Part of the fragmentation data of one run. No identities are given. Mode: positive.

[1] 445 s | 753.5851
**major [> 50 %]** 361.2722, 362.2764, 392.2909, 393.2941, 612.5374
**minor [≤ 15 %]** 203.1780, 294.3176, 295.3192, 307.2991, 308.3046, 484.2811, 485.2818, 611.5317, 735.5491

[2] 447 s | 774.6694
**major [> 50 %]** 594.5806, 612.5920
**moderate [15–50 %]** 184.0730
**minor [≤ 15 %]** 185.0760, 266.2833, 284.2929, 328.3210, 339.2897, 576.5695, 577.5234, 605.5457, 633.5719, 756.6362, 772.1476

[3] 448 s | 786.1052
**major [> 50 %]** 184.0725
**moderate [15–50 %]** 768.6296
**minor [≤ 15 %]** 86.0975, 124.9993, 185.0774, 264.2671, 576.5696, 588.5713, 590.5832, 605.5929, 606.5793, 623.6072, 624.5997, 767.6436

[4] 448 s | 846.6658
**major [> 50 %]** 661.6101, 788.6141
**minor [≤ 15 %]** 184.0728, 352.2833, 705.5887

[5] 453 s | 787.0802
**major [> 50 %]** 184.0730
**moderate [15–50 %]** 768.6365
**minor [≤ 15 %]** 125.0003, 185.0765, 250.2520, 264.2677, 588.5701, 605.6027, 606.5876, 607.5810, 623.6194, 624.6177, 769.6335, 785.1522

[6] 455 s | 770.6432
**major [> 50 %]** 752.6377
**moderate [15–50 %]** 184.0726, 264.2683, 590.5845
**minor [≤ 15 %]** 252.2708, 278.2840, 282.2841, 504.3398, 572.5782, 574.5826, 608.5878, 608.6141, 629.5459, 655.5822

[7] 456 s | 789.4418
**major [> 50 %]** 184.0734
**moderate [15–50 %]** 185.0763
**minor [≤ 15 %]** 125.0003, 787.0998

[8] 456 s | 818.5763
**major [> 50 %]** 633.5826, 801.6635
**moderate [15–50 %]** 621.5996, 639.6093, 760.5840
**minor [≤ 15 %]** 184.0729, 185.0774, 603.5944, 620.5971, 638.6118, 656.6211, 783.6548, 800.6815, 816.0305

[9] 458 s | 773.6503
**major [> 50 %]** 773.6422
**moderate [15–50 %]** 184.0734, 632.5667
**minor [≤ 15 %]** 631.5659, 755.6422

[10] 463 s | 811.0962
**major [> 50 %]** 630.6153, 648.6265
**minor [≤ 15 %]** 184.0721, 264.2670, 266.2821, 284.2940, 302.3029, 612.6057, 628.6074, 631.6196, 649.6245, 751.5375, 792.6708, 793.6689

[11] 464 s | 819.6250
**major [> 50 %]** 784.6539, 802.6625
**moderate [15–50 %]** 622.5994, 634.5814, 761.5833
**minor [≤ 15 %]** 184.0716, 264.2675, 603.5863, 604.5915, 620.5952, 621.5978, 640.6228, 732.5784, 783.6514

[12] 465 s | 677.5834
**major [> 50 %]** 379.2840, 380.2883, 660.5290
**moderate [15–50 %]** 59.0627, 382.3091, 600.5130
**minor [≤ 15 %]** 262.2258, 378.2679, 381.2893, 600.4942, 600.5376, 660.4849

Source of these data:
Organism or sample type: Mus musculus
Study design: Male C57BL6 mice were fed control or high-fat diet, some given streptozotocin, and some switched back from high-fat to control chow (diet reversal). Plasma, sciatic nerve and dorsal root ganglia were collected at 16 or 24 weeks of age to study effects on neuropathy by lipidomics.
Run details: time: 16 weeks of age; treatment: high-fat diet; material: sciatic nerve; strain: C57BL/6
Study: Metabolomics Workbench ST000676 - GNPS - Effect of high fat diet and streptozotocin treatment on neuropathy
